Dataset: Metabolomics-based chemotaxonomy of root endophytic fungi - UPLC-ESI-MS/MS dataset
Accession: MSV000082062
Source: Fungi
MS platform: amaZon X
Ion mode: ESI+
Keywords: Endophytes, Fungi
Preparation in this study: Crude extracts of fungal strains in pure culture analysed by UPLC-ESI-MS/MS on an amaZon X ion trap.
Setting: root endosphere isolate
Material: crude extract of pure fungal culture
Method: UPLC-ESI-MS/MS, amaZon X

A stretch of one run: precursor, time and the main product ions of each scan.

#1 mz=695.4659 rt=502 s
     mass abundance
 346.9972        15
 630.9509        21
 658.9579        50
 659.9750        33
 660.9788        27
 664.9879        16
 676.0095        25
 676.9877       100
 677.9887        53
 678.9867        28

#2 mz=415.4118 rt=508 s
     mass abundance
 117.0733         6
 119.1201       100
 120.1141        11
 127.0644         8
 133.1638        12
 246.9938         9
 279.0702         9
 295.0085        34
 397.1666        14
 398.1931         6

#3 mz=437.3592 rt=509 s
     mass abundance
 168.9704         5
 242.9785         5
 259.1076         8
 286.1155         6
 303.0454       100
 304.0016        13
 378.0972         7
 396.9864         9
 407.1659        14
 407.3524         7

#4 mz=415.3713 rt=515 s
     mass abundance
 119.1127       100
 120.1170        15
 127.0865         9
 133.0916        16
 247.1123         7
 259.0463         8
 277.0406        15
 295.0378        45
 397.1674        24
 398.0978         6

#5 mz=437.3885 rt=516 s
     mass abundance
 303.0706       100
 304.1008        28
 317.0374        10
 323.1254        11
 390.9997        25
 397.0352        11
 416.2068        15
 418.1004        14
 419.0728        29
 421.2625        12

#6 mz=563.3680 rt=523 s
     mass abundance
 417.2012         7
 465.1031        11
 491.1535        26
 492.1537         6
 519.1821       100
 520.2098        30
 521.2159         5
 544.1057         6
 545.1206        10
 547.1208         6

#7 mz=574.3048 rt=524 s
     mass abundance
 455.3596        78
 495.3319        59
 526.9758        75
 530.1465        50
 540.1920        51
 540.8020        57
 555.2528       100
 555.7882        71
 556.2233        65
 557.2078        65

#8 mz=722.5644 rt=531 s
     mass abundance
 387.9628        20
 529.9459        19
 659.9563       100
 661.0068        48
 677.9589        88
 678.9570        43
 692.9691        79
 693.9825        40
 703.9784        23
 704.9852        38

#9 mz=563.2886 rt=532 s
     mass abundance
 491.1552        56
 492.1648        38
 519.1351       100
 520.1644        17
 527.0964        31
 544.1606        46
 544.8107        23
 545.2242        37
 545.9521        28
 561.2388        17

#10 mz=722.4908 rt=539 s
     mass abundance
 388.0053        39
 638.9928        38
 678.0620        37
 686.9957        49
 699.8807        46
 702.9058       100
 703.2985        72
 703.9969        54
 705.0175        67
 705.1972        41

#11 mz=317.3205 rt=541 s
     mass abundance
 216.9571        62
 234.8214        22
 271.1208        24
 274.1183        27
 289.0263        39
 297.1713        16
 298.2964       100
 298.9912        34
 299.1734        20
 300.2767        51

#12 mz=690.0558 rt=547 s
     mass abundance
 300.0583         5
 372.0174         3
 389.0088         5
 389.9717         3
 670.1274         3
 671.0178         5
 671.9997       100
 672.9677        80
 673.9995        27
 688.0405        54

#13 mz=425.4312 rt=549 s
     mass abundance
 229.1384        32
 257.1588        11
 265.1459        10
 283.1184        15
 293.1631        11
 307.2146        20
 319.1805        25
 389.2668        11
 407.2615       100
 408.3009        24

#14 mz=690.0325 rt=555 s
     mass abundance
 371.1416        17
 372.0010        11
 373.1275         8
 546.0894        17
 670.0986        16
 670.9435         7
 672.0051       100
 672.9948        54
 674.0315        25
 687.9765        64

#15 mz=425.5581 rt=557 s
     mass abundance
 211.1640        13
 265.0888        13
 267.0689        14
 269.1302        15
 311.1331        14
 389.2370        21
 391.1870        17
 406.2564        18
 407.2736       100
 408.2778        32

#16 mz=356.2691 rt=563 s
     mass abundance
 169.1302        45
 233.1620        46
 243.0205        48
 261.2197       100
 277.1492        69
 279.2108        60
 296.1747        54
 323.0218        49
 337.1482        49
 338.1196        63

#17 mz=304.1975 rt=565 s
     mass abundance
 122.0216        16
 187.1607        15
 212.2185        65
 256.2166        27
 275.9180        30
 280.8896        19
 284.2733       100
 285.0989        29
 287.0495        13
 289.2154        16

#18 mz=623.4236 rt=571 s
     mass abundance
 369.1210        40
 423.1682       100
 424.1782        30
 477.1982        53
 495.1948        46
 551.1339        93
 552.1326        39
 569.1680        89
 570.1588        25
 607.2416        18

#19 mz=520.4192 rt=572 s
     mass abundance
 177.0753         4
 184.0632       100
 185.0396         7
 294.1219         6
 385.1470         4
 475.0411         5
 501.2435         5
 502.2761        95
 503.2634        31
 504.2597         4

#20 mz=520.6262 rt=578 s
     mass abundance
 184.0202        19
 315.1932         2
 443.1589         2
 499.1438         1
 499.7721         2
 502.2837       100
 502.9296         2
 503.2725        27
 504.3111         5
 511.1054         5

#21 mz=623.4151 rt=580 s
     mass abundance
 299.1335        15
 349.1269       100
 419.1765        50
 468.1793         7
 469.1420        58
 603.9373         6
 605.1469        12
 606.2050        10
 607.1135         8
 621.3188        72

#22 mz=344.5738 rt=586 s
     mass abundance
 120.1328       100
 163.1337         8
 227.0842         7
 240.2184         4
 244.9412        25
 245.9577         5
 282.3398         5
 300.3170       100
 325.1443        10
 327.1416        12

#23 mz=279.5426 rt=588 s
     mass abundance
 123.1138        31
 151.1315        36
 173.1422        49
 177.0931        30
 180.0213        72
 187.1118        54
 209.1414        64
 223.1268        36
 243.1764       100
 261.2534        58

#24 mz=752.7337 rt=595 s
     mass abundance
 277.2056        10
 278.2125         4
 321.1730         9
 353.1162         4
 623.2252         7
 647.3182         6
 691.2693         6
 735.3699       100
 736.3491        40
 737.3499         7

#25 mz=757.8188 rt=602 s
     mass abundance
 419.2008        14
 507.2819        38
 508.2088        13
 645.3428        10
 685.3201        11
 686.2765        10
 738.3804        29
 739.0956        11
 739.3116        10
 741.2896       100

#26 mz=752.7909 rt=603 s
     mass abundance
 277.1891        18
 321.1403        11
 455.1302        19
 485.1849         5
 691.2952        12
 730.1246         5
 732.3926         8
 734.4296         7
 735.3159       100
 736.3116        36

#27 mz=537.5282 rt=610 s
     mass abundance
 236.1115        27
 243.0511        21
 271.1144        30
 287.1452        50
 425.1751       100
 426.1629        26
 465.1404        41
 493.2807        28
 518.2662        44
 519.0927        26

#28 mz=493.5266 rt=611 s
     mass abundance
 243.1335        42
 381.1817       100
 394.0177        22
 421.2095        26
 435.0330        30
 452.9717        30
 473.8831        26
 474.2828        33
 475.1837        53
 476.1350        31

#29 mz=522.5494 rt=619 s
     mass abundance
 184.0749        27
 315.1469        12
 351.0822         2
 365.0807        11
 463.0033         3
 479.4604         2
 503.1712         4
 504.2999       100
 505.3016        37
 506.3741        10

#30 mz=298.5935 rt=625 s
     mass abundance
 179.8969        41
 185.9870        16
 186.9584        34
 209.1156        44
 220.1154        28
 241.0216        20
 248.9590        26
 261.0840        31
 279.7714        39
 280.0986       100

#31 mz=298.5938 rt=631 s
     mass abundance
 153.0014         8
 180.0587        43
 200.1247         6
 250.0844         7
 278.9497         7
 279.2258        61
 279.3407        10
 280.0364       100
 281.1286        12
 282.1129        10

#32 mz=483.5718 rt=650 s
     mass abundance
 139.0675        46
 217.1573       100
 283.0892        42
 312.3558        59
 353.1407        56
 371.1059        68
 464.2928        73
 465.0023        66
 465.4520        54
 467.2769        56

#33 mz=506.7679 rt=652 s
     mass abundance
 299.1546        87
 301.2139        15
 349.1057        78
 351.0289        18
 375.2369        23
 381.1525       100
 382.0777        17
 421.1476        28
 488.2820        16
 489.0517        20

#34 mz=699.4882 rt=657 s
     mass abundance
 571.1602        18
 589.1815        62
 590.1655        25
 607.2053       100
 608.1765        33
 625.1439        40
 663.2075        58
 664.2365        26
 681.2245        44
 682.2159        31

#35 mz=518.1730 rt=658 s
     mass abundance
 280.1122        29
 296.0382        23
 298.1022        23
 362.0211       100
 364.0196        20
 406.0032        86
 412.2050        14
 413.1233        43
 419.1271        15
 516.3127        18

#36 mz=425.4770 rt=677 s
     mass abundance
 254.1838         5
 255.1631         3
 281.1388         5
 365.1737        15
 366.2149         4
 379.2369         8
 380.3187         5
 407.2510       100
 408.2388        36
 409.2926         5

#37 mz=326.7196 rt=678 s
     mass abundance
 184.1526         3
 186.2145       100
 187.2258        17
 252.9201         2
 263.0677         2
 267.1691         3
 291.2958         3
 298.2120         2
 308.1367         6
 310.2231         7

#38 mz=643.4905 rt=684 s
     mass abundance
 459.1917         4
 579.1849         7
 581.2457         5
 589.1854        11
 607.1860        72
 608.1718        31
 609.2006         7
 625.1653       100
 626.1650        45
 627.1533         4

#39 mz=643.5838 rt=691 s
     mass abundance
 579.2285         7
 589.2057        13
 590.1895         5
 597.1801         5
 607.1801        62
 608.1797        30
 609.1755         5
 625.1953       100
 626.1375        42
 627.1315         5

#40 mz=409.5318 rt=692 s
     mass abundance
 213.1094        30
 267.1127       100
 268.1643        26
 295.1913        17
 307.1813        16
 309.1812        33
 321.1596        39
 334.1892        28
 378.1686        16
 391.2314        24

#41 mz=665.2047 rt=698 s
     mass abundance
 607.2383         3
 618.1686         5
 619.2013         4
 620.2281         3
 629.0740         5
 645.1484         5
 647.1700       100
 648.1830        36
 649.1730         9
 663.4121        50

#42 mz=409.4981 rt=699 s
     mass abundance
 267.1134        42
 268.1412        20
 321.2047        12
 334.0936       100
 335.1114        89
 336.1494        17
 378.1343        47
 379.1831        18
 391.2184        33
 392.1772        14

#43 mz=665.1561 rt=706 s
     mass abundance
 551.2340        16
 607.3382        26
 608.2917        11
 618.2310         6
 619.2125         9
 645.1600         6
 647.1783       100
 648.1575        44
 649.1471         8
 663.4049        57

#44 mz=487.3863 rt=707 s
     mass abundance
 275.0984        28
 305.1198        30
 427.1685       100
 441.1895        24
 446.0170        22
 448.0318        26
 468.2282        29
 469.2689        45
 471.2078        49
 485.4764        22

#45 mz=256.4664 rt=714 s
     mass abundance
 103.0894        16
 113.1467        17
 116.1551       100
 144.1280        55
 172.1280        49
 186.1604        24
 187.0964        19
 233.8145        18
 237.1938        25
 245.7814        17

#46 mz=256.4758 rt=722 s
     mass abundance
 159.1697        26
 191.0862        14
 200.2220        17
 212.0572        19
 219.0182        15
 219.2460        13
 232.9462        13
 233.8082        23
 237.2121       100
 238.2094        15

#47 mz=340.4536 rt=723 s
     mass abundance
 102.1039       100
 137.1469        24
 238.9463        25
 286.8695        19
 321.1597        19
 321.8658        20
 322.3130        40
 323.2298        20
 324.2186        19
 329.1157        22

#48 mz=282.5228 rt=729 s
     mass abundance
 121.1502         9
 139.1189         5
 149.1319        17
 151.1447         5
 163.1446         9
 177.2097         8
 247.2195       100
 248.2164        13
 265.2408        77
 266.2217        14

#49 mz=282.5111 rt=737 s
     mass abundance
 121.1228         7
 149.1716        19
 151.1760         6
 153.1492         6
 163.1209        23
 245.2604         8
 247.2281       100
 263.2015        14
 265.2163        86
 266.2896         6

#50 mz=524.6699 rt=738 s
     mass abundance
 313.3172        74
 314.2712        15
 331.2543        10
 357.7434         6
 358.2921         6
 359.2246       100
 359.7020        35
 360.1728        44
 360.7007        14
 479.1918         7

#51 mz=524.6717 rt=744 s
     mass abundance
 177.1509        21
 283.1108        46
 313.2845        45
 327.1904        52
 359.2439        20
 477.2687        22
 479.2637       100
 480.2960        36
 507.4128        23
 508.5622        18

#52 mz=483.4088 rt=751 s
     mass abundance
 228.2500        53
 255.2252        61
 256.2684        99
 257.3053        13
 283.2410        66
 284.2784        22
 357.2193       100
 358.2266        14
 465.2836        36
 466.2258        11

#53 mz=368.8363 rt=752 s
     mass abundance
 194.0216        11
 297.1278        18
 299.7782        13
 304.1561        34
 324.2905       100
 324.8982        19
 327.1140        16
 333.2407        23
 348.2331        11
 349.0708        19

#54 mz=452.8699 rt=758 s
     mass abundance
 170.1469         2
 172.1819         4
 184.2022         8
 311.3874         2
 312.3619       100
 313.3803        24

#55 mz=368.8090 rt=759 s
     mass abundance
 145.0217        15
 228.1151        35
 233.2092        14
 246.7405        17
 247.2101        15
 324.3010        41
 326.1752        16
 326.6794        20
 347.2689        15
 350.3324       100

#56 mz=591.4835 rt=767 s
     mass abundance
 279.1163        26
 411.3039       100
 412.3667        35
 547.2979        25
 554.3582        35
 555.3234        27
 572.2286        32
 573.2913        66
 574.4256        53
 589.3859        27

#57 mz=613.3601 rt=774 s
     mass abundance
 286.9832        27
 288.0626         7
 299.0738         6
 315.0220       100
 316.0027        15
 317.0495        15
 318.0928         6
 577.1239         5
 595.1958        25
 596.2300        11

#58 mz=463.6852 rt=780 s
     mass abundance
 194.0974        18
 355.1907       100
 356.1846        29
 357.2027        57
 362.1412         8
 419.0422        10
 420.2460         7
 443.3979         6
 445.3148        20
 447.1789         9

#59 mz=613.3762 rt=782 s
     mass abundance
 315.0275       100
 317.2408        32
 335.1870        26
 415.2534        57
 484.1295        25
 566.2242        25
 595.3148       100
 596.4199        39
 597.2556        33
 607.2751        42

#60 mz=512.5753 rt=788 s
     mass abundance
 228.2803        13
 256.2659        92
 257.2634        16
 283.2387       100
 284.2639        25
 311.3087        24
 327.1945        13
 458.1425         8
 494.3986         9
 495.2515        14

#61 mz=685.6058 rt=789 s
     mass abundance
 429.0439        23
 640.2344        17
 650.4830        29
 666.6550        33
 667.3073        12
 667.7307        13
 668.5592       100
 668.7581        21
 669.2860        16
 683.3732        27

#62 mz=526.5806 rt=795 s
     mass abundance
 270.2451        99
 271.2391        18
 283.2490       100
 284.2468        23
 288.2781         6
 297.2555        11
 298.3068        12
 327.1533         9
 509.3547        10
 510.5022         5

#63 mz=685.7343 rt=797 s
     mass abundance
 355.0416         9
 429.0056        29
 523.3688        48
 524.3647        10
 640.3449        16
 666.5040        28
 667.6505        12
 668.5724       100
 669.3615        11
 683.4486        34

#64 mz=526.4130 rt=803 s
     mass abundance
 270.3161        77
 271.2838        19
 283.2621       100
 284.2660        30
 297.2415        12
 327.1737        45
 339.2052        33
 507.3620        25
 508.4187        21
 509.2772        26

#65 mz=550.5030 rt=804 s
     mass abundance
 282.2720         7
 283.2969         2
 294.2746       100
 295.2947        18
 300.2789        18
 370.2365         2
 505.2039         2
 514.4246         2
 532.4923         9
 533.4166         4

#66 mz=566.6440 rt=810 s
     mass abundance
 254.0765         8
 341.2867        57
 342.2951        15
 387.2237       100
 387.7219        37
 388.2367        41
 388.7132        28
 389.2372         5
 508.2050         5
 551.3850         6

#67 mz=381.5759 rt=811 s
     mass abundance
 257.1782        43
 300.2092        30
 320.3355        30
 339.1321        70
 361.2724        34
 362.3179        43
 363.2088       100
 364.2043        40
 365.2130        33
 372.2092        39

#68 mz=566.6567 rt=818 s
     mass abundance
 313.1455         8
 327.1366        11
 522.3584         8
 525.2146         9
 547.1143         7
 548.3130        12
 549.3160        15
 550.4083        10
 551.3379       100
 564.5100         7

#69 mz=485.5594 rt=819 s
     mass abundance
 201.1156        23
 255.1575        44
 256.1575        24
 315.1803        24
 405.1880        36
 439.3141        45
 441.2412        32
 463.2864        31
 467.2247        31
 483.3181       100

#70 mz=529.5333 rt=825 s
     mass abundance
 270.2684        63
 271.3053       100
 272.2628        17
 300.2975         9
 301.2492        11
 449.1960         8
 473.3231         7
 509.6111         9
 510.2168         8
 511.2583        14

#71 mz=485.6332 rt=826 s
     mass abundance
 255.2683        73
 305.1209        77
 311.3100        56
 355.0859        43
 429.2922       100
 437.8646        40
 466.2389        54
 467.3231        92
 468.8929        52
 469.2343        58

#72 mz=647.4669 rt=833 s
     mass abundance
 235.0561        10
 291.1031        12
 329.1660        17
 347.1684        18
 385.2253        28
 441.2593       100
 442.2695        30
 591.3180        59
 592.3462        18
 645.4125        15

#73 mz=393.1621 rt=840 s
     mass abundance
 113.1003        10
 149.0326       100
 150.0108         8
 167.0403        22
 260.2147         5
 260.7538        11
 279.0781        44
 280.0148        10
 281.1061        35
 282.1148         5

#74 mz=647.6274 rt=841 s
     mass abundance
 235.0697         8
 291.0611        11
 329.1696         9
 347.1406        16
 385.1777        27
 386.1905         9
 441.2602       100
 442.2245        30
 591.2937        37
 592.3069        17

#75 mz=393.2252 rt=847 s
     mass abundance
 149.0226       100
 150.0138        12
 167.0216        27
 260.2859         8
 269.0653         7
 270.1535        22
 279.0550        34
 281.0620        15
 281.2181         7
 282.1353         6

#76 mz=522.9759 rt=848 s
     mass abundance
 268.3279         6
 270.2856        64
 271.3153        16
 296.3683         3
 298.3381       100
 299.3518        27
 461.2999         3
 462.1155         2
 478.2126         3
 505.1151         2

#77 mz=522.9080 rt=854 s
     mass abundance
 271.2882         8
 283.1406        17
 298.3456       100
 299.3263        22
 351.1305        15
 367.1994         7
 479.1282         7
 481.1815         9
 482.1369        11
 483.1236         8

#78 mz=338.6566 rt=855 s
     mass abundance
 123.0828         8
 135.1513        13
 149.1672        12
 163.1991        12
 240.2676         9
 268.2170         8
 303.3162       100
 304.3463        22
 321.3546        84
 322.2979        19

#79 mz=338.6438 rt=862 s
     mass abundance
 109.1392        13
 149.1443        10
 151.1421         8
 163.1655        14
 177.1624         8
 191.2110        11
 303.2750       100
 304.2913        15
 321.3015        96
 322.2537        17

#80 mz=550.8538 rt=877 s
     mass abundance
 296.3252         4
 298.3486       100
 299.3178        24
 300.3417         3
 461.2307         3
 504.0621         3
 505.2284         5
 532.2538         3
 535.3557        51
 549.3147         3

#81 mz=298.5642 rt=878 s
     mass abundance
 180.1535        62
 214.2132        23
 238.0531        13
 253.1174        13
 254.8695        12
 279.1581        27
 279.7672        41
 280.0339       100
 280.1982        20
 281.0239        16

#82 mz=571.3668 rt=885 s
     mass abundance
 312.3492        18
 313.2496        23
 317.1789        12
 371.1969       100
 372.1941        24
 513.3022        12
 552.4565        15
 553.2896        38
 554.3502        17
 569.4202        48

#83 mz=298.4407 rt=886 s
     mass abundance
 155.9905        10
 179.9984        16
 212.2406        10
 254.9004        13
 256.1152        10
 268.3343        11
 280.0740       100
 280.8460        22
 281.1085        22
 295.9482        11

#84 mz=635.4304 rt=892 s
     mass abundance
 243.1113        29
 578.2986        51
 579.2483        34
 580.1216        11
 595.4088        13
 617.4064        16
 620.3586        66
 621.3129        28
 622.3430        15
 633.3747       100

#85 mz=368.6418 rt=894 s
     mass abundance
 159.1693         4
 199.1271         4
 269.0242         4
 273.1971         6
 300.7466         5
 324.3130       100
 325.2190         8
 331.0848         4
 345.1453         5
 349.1629         7

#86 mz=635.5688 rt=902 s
     mass abundance
 243.1526         8
 283.2309         9
 491.3132         7
 578.3082        21
 589.3655         8
 616.3636        12
 617.2952        18
 620.2753        26
 621.2740        14
 633.3698       100

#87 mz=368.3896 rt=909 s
     mass abundance
 121.0995        11
 205.1239        12
 255.2120         9
 324.2957       100
 331.3107        32
 332.2415        16
 349.3522        54
 350.0963         9
 350.3154        28
 351.2009         9

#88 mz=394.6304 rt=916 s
     mass abundance
 117.0654         3
 134.1078       100
 135.1445        10
 252.1178         6
 268.1552        15
 282.1848         8
 322.2021        32
 323.2361        51
 324.2372        12
 336.2170         3

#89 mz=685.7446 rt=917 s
     mass abundance
 405.2499        72
 429.4275        21
 515.3040        48
 640.3058        34
 669.4145        20
 679.4330        62
 680.4117        37
 681.5003        52
 682.3137        20
 683.3246       100

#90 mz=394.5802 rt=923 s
     mass abundance
 134.1510       100
 211.1755        12
 267.1819        14
 268.1666        65
 269.1772        27
 282.1235         8
 322.1976        30
 323.2398        58
 324.2149         9
 336.2305        17

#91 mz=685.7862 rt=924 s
     mass abundance
 443.1397        82
 513.2407        72
 515.0853        71
 561.2402        43
 625.3096        49
 640.2111        89
 644.3045        60
 649.4592       100
 669.1464        41
 669.4327        55

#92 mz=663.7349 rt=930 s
     mass abundance
 495.2634        14
 496.2328         6
 551.2911        54
 552.2791        22
 553.2462         2
 607.3192       100
 607.8314         2
 608.2798        40
 609.3374         6
 661.3625         2

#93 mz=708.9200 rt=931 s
     mass abundance
 551.2318         2
 607.2783        18
 607.4858         4
 608.2717         9
 609.2917         3
 663.3878       100
 663.7090         6
 664.3398        45
 665.3563         9
 707.1978         1

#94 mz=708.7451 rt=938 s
     mass abundance
 551.2941         3
 552.2965         1
 607.3210        28
 608.3185        10
 609.4268         1
 662.8008         1
 663.4024       100
 663.8292         3
 664.3325        40
 665.3655         4

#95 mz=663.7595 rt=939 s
     mass abundance
 449.1561         3
 495.2324        14
 496.1980         4
 550.2653         4
 551.2499        57
 552.2733        20
 607.2894       100
 608.2750        40
 609.2815         6
 662.2533        17

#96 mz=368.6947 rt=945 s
     mass abundance
 130.1654        25
 147.0386         7
 227.1052         4
 309.1884         5
 312.3010        16
 320.7898         5
 324.3103       100
 325.2228        12
 349.2230         8
 350.1041        12

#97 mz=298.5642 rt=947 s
     mass abundance
 133.0832        17
 180.0494        29
 195.1467        16
 240.1953        18
 253.1733        34
 279.3052        27
 279.8695        56
 280.0681       100
 280.2256        31
 280.9339        33

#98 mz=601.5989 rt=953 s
     mass abundance
 349.1430       100
 350.1431        20
 415.2326        16
 417.2404         5
 459.3533         9
 533.2889         8
 583.2040         7
 583.4450         6
 584.2648         6
 599.3881         8

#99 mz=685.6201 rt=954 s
     mass abundance
 428.9554        15
 513.3475        14
 617.4355        71
 618.3347        30
 639.3141        14
 640.3024        90
 641.3395        21
 647.3818        13
 668.3356         9
 683.3840       100

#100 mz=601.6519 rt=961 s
     mass abundance
 319.2354        35
 349.1086        47
 415.2268       100
 483.3109        21
 533.3793        47
 534.3655        31
 557.3008        51
 583.0427        27
 583.3212        42
 584.3260        29

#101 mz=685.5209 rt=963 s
     mass abundance
 430.0288        11
 513.3809        19
 515.2739        30
 547.9906        10
 617.4087        46
 618.4847        13
 639.4600        16
 640.2719        66
 641.2704        23
 683.3419       100

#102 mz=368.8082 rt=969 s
     mass abundance
 175.2074         4
 199.1414         3
 284.3470         5
 312.3265         3
 324.3021       100
 325.2994        20
 348.9876         3
 349.2015         6
 351.2207         4
 355.9610         3

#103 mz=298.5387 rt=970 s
     mass abundance
 151.1157        20
 180.0734        21
 199.1635        28
 242.9902        17
 251.8968        19
 253.1044        15
 256.9568        15
 279.2258        17
 280.0743       100
 280.9360        23

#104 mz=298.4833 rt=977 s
     mass abundance
 153.0509        16
 175.1151        16
 179.9996        54
 184.9281        17
 200.9907        19
 221.0844        26
 239.1780        15
 268.2099        17
 280.0773       100
 281.1176        22

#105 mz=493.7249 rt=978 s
     mass abundance
 269.1373        13
 270.1109         3
 381.2241       100
 382.2304        25
 383.2690         5
 421.1854         2
 447.2706         1
 449.2412         2
 472.2720         1
 479.0842         1

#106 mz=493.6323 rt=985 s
     mass abundance
 269.1309        23
 381.2277       100
 382.2830        19
 429.2655         7
 447.2880        21
 449.1986        18
 471.8200         8
 473.3062         7
 474.3167        10
 477.3521         9

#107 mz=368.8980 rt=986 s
     mass abundance
 206.1780         7
 256.2730         5
 267.1861         7
 312.3080         6
 324.3211       100
 325.3162        25
 326.9593         5
 351.1357         7
 352.2883         8
 353.1517        14

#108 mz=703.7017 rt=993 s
     mass abundance
 350.1782        52
 419.1649        54
 447.2340        33
 503.2095       100
 531.2568        34
 569.3575        41
 577.1865        42
 659.3971        40
 685.4727        54
 686.4397        38

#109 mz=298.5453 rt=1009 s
     mass abundance
 180.0486        78
 184.8031        14
 213.0530        23
 217.0844        20
 226.1020        17
 255.0218        14
 256.8952        17
 280.0945       100
 280.8293        13
 289.1156        37

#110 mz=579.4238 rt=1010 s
     mass abundance
 337.1239        10
 425.1254        10
 447.2048        13
 469.2199         9
 519.2281         9
 533.2300        17
 535.2788        11
 561.2596        23
 562.3356        15
 577.3999       100

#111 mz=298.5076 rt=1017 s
     mass abundance
 180.1042        15
 236.7412        13
 245.3031        10
 252.7893        15
 255.0365        19
 256.8346        14
 279.2704        14
 280.1282       100
 281.1955        13
 282.2719         7

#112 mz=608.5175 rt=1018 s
     mass abundance
 355.0343       100
 463.2579        60
 547.4661        24
 549.2294        25
 551.2291        26
 552.3599        22
 553.2693        25
 564.4040        38
 587.1781        22
 606.4481        44

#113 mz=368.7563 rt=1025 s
     mass abundance
 135.1093         3
 154.9338         3
 179.0844         4
 239.1156         5
 310.2093         4
 324.2933       100
 325.3028        11
 349.2194         8
 350.2180         4
 352.3033         3

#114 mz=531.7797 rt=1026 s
     mass abundance
 195.0929        75
 251.0817        35
 339.2968        32
 349.1896        52
 473.3257        25
 485.2987        34
 487.2944        31
 513.2525        44
 515.2228       100
 516.2369        28

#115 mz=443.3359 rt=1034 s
     mass abundance
 261.1136       100
 328.2213        27
 371.2006        25
 385.1999        49
 398.1471        43
 399.1940        68
 423.3555        36
 425.2031        43
 427.1511        29
 441.2574        68

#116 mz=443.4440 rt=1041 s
     mass abundance
 261.1402       100
 306.7923        57
 308.9477        22
 309.1891        22
 311.2551        56
 361.1789        21
 398.2053        28
 399.1927        87
 426.2808        25
 427.1551        42

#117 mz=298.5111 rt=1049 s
     mass abundance
 154.2028        14
 180.1050        88
 182.1782        14
 255.3180        13
 261.0844        19
 264.0847        19
 275.8024        15
 280.1123       100
 281.1616        24
 295.1781        21

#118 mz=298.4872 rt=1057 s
     mass abundance
 180.0849        33
 199.0870        21
 251.2501        17
 275.9081         8
 279.2251        32
 279.7076        35
 280.0612       100
 280.8935        15
 282.0392         9
 285.1560        11
